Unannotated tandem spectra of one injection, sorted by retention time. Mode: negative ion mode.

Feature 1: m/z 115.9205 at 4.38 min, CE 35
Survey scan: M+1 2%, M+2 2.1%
Ion m/z	norm. int.
97.9310	146
99.9255	999
115.9204	774

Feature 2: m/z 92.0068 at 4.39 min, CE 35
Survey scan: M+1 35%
Ion m/z	norm. int.
52.2516	763
57.2290	832
59.1646	761
61.3399	999
62.3152	756
69.2629	739
81.5020	808
90.3096	792

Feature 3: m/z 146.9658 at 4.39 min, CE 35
Ion m/z	norm. int.
61.9881	999
102.9318	39

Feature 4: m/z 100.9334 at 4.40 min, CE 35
Ion m/z	norm. int.
57.0343	674
71.8704	407
80.4824	439
81.2735	432
97.6607	438
100.9334	999

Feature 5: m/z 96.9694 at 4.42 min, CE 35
Ion m/z	norm. int.
78.9587	599
79.9571	999

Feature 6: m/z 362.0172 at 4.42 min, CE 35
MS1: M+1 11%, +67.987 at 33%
Ion m/z	norm. int.
72.0087	78
78.9587	999
89.9961	47
96.9693	131
97.9108	50
98.0564	48
127.9665	292
133.0153	128
146.9608	149
147.0448	159
150.0421	128
164.0714	311
167.9536	44
173.9719	309
174.9559	178
209.9426	53
211.0010	438
294.0294	849
359.3132	52

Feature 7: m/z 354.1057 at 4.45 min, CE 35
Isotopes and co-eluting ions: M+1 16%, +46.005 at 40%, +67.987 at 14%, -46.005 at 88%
Ion m/z	norm. int.
101.9406	800
116.9107	52
133.0154	67
145.9304	999
150.0418	319
151.9231	194
167.9182	70
195.9132	77
204.0522	813
239.9032	108
282.0852	132
336.0946	256

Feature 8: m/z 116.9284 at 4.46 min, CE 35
Ion m/z	norm. int.
73.0292	73
99.9255	999
116.9282	872

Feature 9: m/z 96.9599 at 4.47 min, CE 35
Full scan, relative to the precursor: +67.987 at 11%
Ion m/z	norm. int.
78.9587	308
79.9570	469
96.9598	999

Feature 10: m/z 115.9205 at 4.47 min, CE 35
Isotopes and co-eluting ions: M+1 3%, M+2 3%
Ion m/z	norm. int.
72.0450	57
97.9311	176
99.9255	999
115.9203	848

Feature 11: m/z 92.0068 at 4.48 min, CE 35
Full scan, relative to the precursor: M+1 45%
Ion m/z	norm. int.
58.5601	884
68.2960	860
70.0606	999
79.3578	929

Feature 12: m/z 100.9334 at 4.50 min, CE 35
Ion m/z	norm. int.
55.0680	633
57.0343	999
64.9961	503
78.9924	528
83.9307	627
100.9334	855

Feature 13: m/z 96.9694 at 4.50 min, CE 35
Ion m/z	norm. int.
78.9587	674
79.9571	999

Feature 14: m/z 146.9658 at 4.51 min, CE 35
Ion m/z	norm. int.
61.9881	999
102.9318	42

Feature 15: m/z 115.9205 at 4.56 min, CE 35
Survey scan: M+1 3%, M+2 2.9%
Ion m/z	norm. int.
53.0509	65
60.9344	86
65.0332	81
85.0045	75
97.9311	121
98.0245	77
99.9255	999
115.9204	962

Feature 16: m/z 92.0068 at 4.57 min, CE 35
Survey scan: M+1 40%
Ion m/z	norm. int.
51.4801	853
57.6469	999
64.5698	794
65.5812	933
77.0045	834
87.7083	949

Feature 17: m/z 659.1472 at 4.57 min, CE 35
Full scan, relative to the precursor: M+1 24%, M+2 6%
Ion m/z	norm. int.
78.9588	146
96.9693	34
133.0152	228
150.0418	999
211.0011	54
322.0445	37
344.0400	60
436.0751	37
587.1251	220

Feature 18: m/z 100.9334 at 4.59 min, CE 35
Ion m/z	norm. int.
57.0343	999
63.9879	383
64.8257	406
76.7102	407
84.2673	414
93.6948	450
96.5129	417
100.9334	860

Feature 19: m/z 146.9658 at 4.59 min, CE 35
Ion m/z	norm. int.
61.9881	999
101.0241	31
102.9317	35

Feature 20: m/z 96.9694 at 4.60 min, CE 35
Ion m/z	norm. int.
78.9587	643
79.9570	999

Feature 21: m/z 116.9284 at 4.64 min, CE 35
Ion m/z	norm. int.
73.0292	84
99.9255	999
116.9282	840

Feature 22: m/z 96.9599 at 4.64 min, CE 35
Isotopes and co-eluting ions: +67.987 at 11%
Ion m/z	norm. int.
78.9587	288
79.9570	470
96.9598	999

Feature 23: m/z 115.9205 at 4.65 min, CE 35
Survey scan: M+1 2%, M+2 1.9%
Ion m/z	norm. int.
51.9036	70
97.9311	104
99.9254	999
115.9204	678

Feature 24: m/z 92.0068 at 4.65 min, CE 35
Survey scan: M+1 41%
Ion m/z	norm. int.
52.2999	980
57.8959	921
76.6972	999
77.9507	889
79.9758	923
84.6569	908

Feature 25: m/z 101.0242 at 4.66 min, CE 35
Ion m/z	norm. int.
56.6229	857
56.7385	741
57.0342	999
64.5793	767
72.4425	761
74.7622	894
83.9308	823

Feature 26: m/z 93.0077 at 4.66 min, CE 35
Ion m/z	norm. int.
56.5383	989
61.8377	999
77.3642	911
80.2402	999

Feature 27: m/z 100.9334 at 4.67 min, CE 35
Ion m/z	norm. int.
50.9960	278
57.0344	320
83.9308	359
100.9332	999

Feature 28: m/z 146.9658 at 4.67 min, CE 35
Ion m/z	norm. int.
61.9880	999

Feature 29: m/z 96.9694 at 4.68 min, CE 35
Ion m/z	norm. int.
78.9587	657
79.9571	999

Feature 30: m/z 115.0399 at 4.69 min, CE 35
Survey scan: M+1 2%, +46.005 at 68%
Ion m/z	norm. int.
52.2785	116
56.2245	122
64.3299	121
70.7666	98
71.2184	115
75.6949	117
77.7029	111
77.8171	110
78.2411	97
78.3880	98
81.7587	111
93.5415	109
96.6825	117
97.9311	999
108.9413	104

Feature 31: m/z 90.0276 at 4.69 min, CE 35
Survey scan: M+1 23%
Ion m/z	norm. int.
64.7027	283
70.6905	298
77.3155	280
81.2915	255
87.0085	420
90.0275	999

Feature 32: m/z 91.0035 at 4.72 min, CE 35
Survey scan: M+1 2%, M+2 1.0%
Ion m/z	norm. int.
62.7603	934
65.1662	971
67.7053	893
80.7280	999

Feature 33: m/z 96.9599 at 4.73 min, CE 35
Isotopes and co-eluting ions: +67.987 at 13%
Ion m/z	norm. int.
78.9587	309
79.9570	484
96.9598	999

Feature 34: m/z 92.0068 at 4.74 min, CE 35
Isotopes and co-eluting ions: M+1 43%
Ion m/z	norm. int.
54.8624	980
57.5722	782
58.3135	952
59.2116	959
64.5164	831
68.3663	918
76.0267	922
85.9557	885
89.3873	999

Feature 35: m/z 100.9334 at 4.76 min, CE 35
Ion m/z	norm. int.
57.0343	685
58.9535	533
77.8951	439
100.9334	999

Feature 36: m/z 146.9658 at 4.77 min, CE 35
Ion m/z	norm. int.
61.9881	999
102.9317	45

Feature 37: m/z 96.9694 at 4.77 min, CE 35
Ion m/z	norm. int.
78.9587	596
79.9571	999

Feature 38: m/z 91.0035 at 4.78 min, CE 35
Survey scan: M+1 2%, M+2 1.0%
Ion m/z	norm. int.
53.8931	999
61.2928	923
64.8157	942
82.4557	893
89.4973	986

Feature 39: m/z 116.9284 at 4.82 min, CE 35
Ion m/z	norm. int.
73.0293	56
99.9255	999
116.9282	839

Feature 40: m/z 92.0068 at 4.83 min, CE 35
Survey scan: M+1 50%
Ion m/z	norm. int.
50.3914	786
58.8098	885
58.8355	711
59.9099	763
65.2862	999
69.8804	845
75.9038	821
88.2389	731

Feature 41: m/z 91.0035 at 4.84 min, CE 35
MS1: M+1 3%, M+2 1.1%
Ion m/z	norm. int.
52.9114	999
59.2659	979
67.5161	957
69.6992	847
76.9089	969
87.5768	971

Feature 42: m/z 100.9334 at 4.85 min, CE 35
Ion m/z	norm. int.
52.8890	407
57.0344	546
71.6850	442
82.2556	379
87.4529	422
100.9332	999

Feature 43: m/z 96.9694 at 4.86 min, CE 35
Ion m/z	norm. int.
78.9588	631
79.9571	999

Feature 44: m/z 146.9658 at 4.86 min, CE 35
Ion m/z	norm. int.
61.9880	999
102.9318	44

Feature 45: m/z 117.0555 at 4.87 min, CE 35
Ion m/z	norm. int.
73.0292	75
99.9255	999

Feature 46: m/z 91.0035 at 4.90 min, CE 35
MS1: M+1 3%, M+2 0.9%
Ion m/z	norm. int.
51.3161	862
58.1730	808
59.3116	848
68.5898	880
69.7091	999
87.4458	894

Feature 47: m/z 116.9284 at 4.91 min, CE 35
Ion m/z	norm. int.
73.0292	68
99.9255	999
116.9282	879

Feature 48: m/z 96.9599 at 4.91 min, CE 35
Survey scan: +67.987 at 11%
Ion m/z	norm. int.
78.9587	293
79.9570	441
96.9598	999

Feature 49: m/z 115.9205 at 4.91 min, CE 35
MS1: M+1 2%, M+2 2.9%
Ion m/z	norm. int.
74.0243	66
97.9311	155
99.9255	999
115.9204	764

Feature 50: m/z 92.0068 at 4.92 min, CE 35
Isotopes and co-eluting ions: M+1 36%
Ion m/z	norm. int.
65.3549	834
65.7622	903
66.3930	999
67.3419	846
71.2551	784
71.7870	870
80.4211	828

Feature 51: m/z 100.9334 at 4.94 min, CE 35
Ion m/z	norm. int.
56.2304	504
57.1133	502
58.2934	555
64.5623	534
64.6275	522
67.2338	489
70.4023	621
70.7098	470
73.8068	606
77.2703	472
83.5872	518
88.5140	558
89.3568	498
100.9335	999

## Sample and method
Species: Homo sapiens
Acquired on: Thermo Fusion Tribrid Orbitrap
Material: colon biopsy
Clinical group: ulcerative colitis
Treatment: before FMT-AID
This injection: sample source: Biopsy; factor: Pre-FMT; chromatography: Reversed phase; ACQUITY UPLC CSH C18 (100 x 1 mm, 1.7 um)
Study: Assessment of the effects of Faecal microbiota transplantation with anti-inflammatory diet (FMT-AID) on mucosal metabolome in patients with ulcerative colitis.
